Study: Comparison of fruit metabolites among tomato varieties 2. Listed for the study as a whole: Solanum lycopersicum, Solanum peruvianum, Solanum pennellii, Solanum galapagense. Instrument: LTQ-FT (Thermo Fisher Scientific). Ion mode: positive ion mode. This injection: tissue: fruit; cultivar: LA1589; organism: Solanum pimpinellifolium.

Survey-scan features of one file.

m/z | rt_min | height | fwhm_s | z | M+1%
381.036 | 54.91 | 2.0e4 | 9 | - | -
610.215 | 54.91 | 9.3e3 | 16 | - | -
143.061 | 54.94 | 7.9e3 | 18 | - | -
236.184 | 54.97 | 7.7e4 | 5 | - | -
235.175 | 55.03 | 9.1e3 | 22 | - | -
540.604 | 55.05 | 4.0e4 | 13 | 3 | 94
553.263 | 55.08 | 5.5e4 | 14 | 3 | 77
415.198 | 55.08 | 3.5e4 | 11 | - | -
1080.891 | 55.08 | 2.4e4 | 8 | - | -
570.828 | 55.08 | 2.3e4 | 15 | - | -
379.035 | 55.08 | 2.2e4 | 8 | - | -
546.279 | 55.08 | 1.6e4 | 9 | - | -
843.458 | 55.08 | 1.4e4 | 11 | - | -
269.811 | 55.08 | 1.3e4 | 7 | - | -
378.020 | 55.08 | 8.3e3 | 15 | - | -
1080.223 | 55.13 | 1.6e4 | 11 | 3 | 150
1361.264 | 55.13 | 1.5e4 | 15 | - | -
1103.712 | 55.13 | 1.4e4 | 64 | - | -
1495.768 | 55.13 | 1.2e4 | 44 | - | -
609.241 | 55.13 | 1.2e4 | 17 | - | -
311.998 | 55.16 | 8.7e3 | 12 | - | -
309.004 | 55.18 | 5.6e4 | 11 | - | -
1114.557 | 55.18 | 2.2e4 | 14 | 2 | 118
553.930 | 55.18 | 1.2e4 | 18 | - | -
625.278 | 55.18 | 1.2e4 | 9 | - | -
553.253 | 55.18 | 1.1e4 | 8 | - | -
235.186 | 55.18 | 6.7e3 | 16 | - | -
1217.564 | 55.21 | 2.8e4 | 44 | - | -
311.002 | 55.26 | 6.0e4 | 20 | - | -
236.184 | 55.26 | 5.6e4 | 23 | - | -
376.041 | 55.31 | 7.3e4 | 14 | - | -
313.993 | 55.34 | 1.7e4 | 43 | - | -
810.949 | 55.34 | 9.2e3 | 37 | - | -
307.991 | 55.34 | 8.2e3 | 35 | - | -
610.312 | 55.34 | 3.7e3 | 9 | - | -
269.948 | 55.36 | 1.8e4 | 14 | - | -
553.267 | 55.39 | 3.4e4 | 11 | - | -
1114.570 | 55.39 | 1.3e4 | 12 | - | -
612.291 | 55.44 | 1.1e4 | 40 | - | -
609.317 | 55.44 | 7.0e3 | 11 | - | -
